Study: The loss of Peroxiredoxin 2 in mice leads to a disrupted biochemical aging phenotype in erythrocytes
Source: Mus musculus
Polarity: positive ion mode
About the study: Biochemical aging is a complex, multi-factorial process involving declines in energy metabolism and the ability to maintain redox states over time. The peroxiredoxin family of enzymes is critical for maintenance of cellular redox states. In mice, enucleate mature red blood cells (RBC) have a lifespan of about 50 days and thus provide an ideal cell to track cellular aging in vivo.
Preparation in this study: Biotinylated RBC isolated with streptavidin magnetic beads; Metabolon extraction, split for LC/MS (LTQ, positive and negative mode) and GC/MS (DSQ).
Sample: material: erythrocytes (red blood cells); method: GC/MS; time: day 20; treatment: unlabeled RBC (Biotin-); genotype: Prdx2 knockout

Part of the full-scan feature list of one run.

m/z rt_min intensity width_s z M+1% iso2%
429.5 16.75 7.8e4 3 - - -
76.8 16.75 7.0e4 3 - - -
132.8 16.76 1.8e5 4 - - -
135.1 16.76 9.3e4 3 - - -
341.9 16.76 1.2e5 2 - - -
72.3 16.77 2.5e5 3 - - -
401.1 16.77 7.9e4 3 - - -
356.2 16.77 7.0e4 4 - - -
340.1 16.77 1.0e5 3 - - -
280.3 16.77 9.8e4 2 - - -
133.8 16.77 6.9e4 2 - - -
221.2 16.78 1.6e5 16 - - -
326.0 16.80 7.0e4 6 - - -
205.1 16.80 1.5e5 10 - - -
145.0 16.80 6.4e4 1 - - -
95.3 16.81 6.6e4 2 - - -
249.0 16.82 1.3e5 2 - - -
428.4 16.83 6.9e4 1 - - -
222.2 16.83 6.4e4 3 - - -
59.1 16.84 7.5e4 3 - - -
253.2 16.84 7.7e4 1 - - -
431.2 16.84 6.5e4 6 - - -
326.3 16.84 9.2e4 2 - - -
355.0 16.85 1.3e5 2 - - -
356.3 16.85 6.5e4 2 - - -
430.2 16.85 8.3e4 8 - - -
205.5 16.86 1.8e5 2 - - -
204.7 16.86 1.1e5 3 - - -
268.1 16.86 7.1e4 3 - - -
280.2 16.87 1.1e5 5 - - -
190.2 16.87 1.1e5 3 - - -
399.2 16.87 6.5e4 2 - - -
117.2 16.87 6.9e4 2 - - -
264.9 16.89 1.3e5 1 - - -
203.6 16.89 7.5e4 2 - - -
328.0 16.89 6.8e4 2 - - -
119.0 16.90 9.0e4 2 - - -
176.8 16.90 7.0e4 3 - - -
265.1 16.90 1.2e5 3 - - -
55.1 16.90 8.5e4 2 - - -
146.4 16.91 1.5e5 2 - - -
415.1 16.91 1.2e5 2 - - -
222.1 16.91 6.5e4 6 - - -
328.1 16.92 6.6e4 1 - - -
116.2 16.92 6.4e4 1 - - -
340.0 16.92 8.3e4 5 - - -
119.1 16.93 8.2e4 2 - - -
177.5 16.93 6.5e4 2 - - -
71.7 16.93 7.3e4 3 - - -
96.7 16.94 9.7e4 2 - - -
280.5 16.95 2.2e5 2 - - -
210.1 16.95 8.7e4 1 - - -
132.2 16.95 8.6e4 2 - - -
146.7 16.96 1.8e5 2 - - -
401.2 16.96 1.0e5 1 1 44 -
283.8 16.96 6.5e4 2 - - -
265.1 16.97 1.4e5 2 - - -
149.1 16.97 9.3e4 5 - - -
190.5 16.97 7.6e4 1 - - -
163.0 16.97 8.4e4 2 - - -
77.1 16.97 8.1e4 5 - - -
249.1 16.98 9.9e4 2 - - -
177.0 16.98 1.1e5 3 - - -
133.3 16.99 1.3e5 2 - - -
430.2 16.99 8.4e4 3 - - -
72.5 16.99 2.5e5 2 - - -
356.0 16.99 7.9e4 3 - - -
279.9 17.02 7.2e4 3 - - -
326.2 17.02 8.1e4 3 - - -
72.3 17.03 1.6e5 3 - - -
145.0 17.03 6.6e4 2 - - -
205.2 17.03 1.6e5 13 - - -
264.6 17.04 1.1e5 2 - - -
401.1 17.05 7.4e4 1 - - -
428.7 17.05 9.1e4 1 - - -
343.3 17.05 7.5e4 4 - - -
284.2 17.05 7.2e4 2 - - -
114.8 17.06 6.7e4 1 - - -
119.1 17.06 8.0e4 2 - - -
105.1 17.06 6.7e4 3 - - -
78.1 17.06 7.3e4 1 - - -
206.2 17.08 2.8e5 2 - - -
340.2 17.08 8.5e4 2 - - -
279.9 17.08 8.2e4 4 - - -
176.6 17.08 7.8e4 3 - - -
163.1 17.08 8.2e4 3 - - -
415.4 17.09 7.7e4 2 - - -
431.1 17.10 6.7e4 2 - - -
59.1 17.11 8.5e4 2 - - -
280.6 17.11 2.2e5 1 - - -
251.1 17.11 7.8e4 3 - - -
132.6 17.12 9.6e4 3 - - -
116.3 17.12 7.0e4 2 - - -
429.1 17.12 1.6e5 10 - - -
77.7 17.12 7.6e4 1 - - -
311.1 17.12 7.3e4 4 - - -
220.7 17.13 7.2e4 5 - - -
177.1 17.14 1.1e5 2 - - -
77.1 17.14 8.0e4 3 - - -
327.0 17.14 1.7e5 8 1 37 -
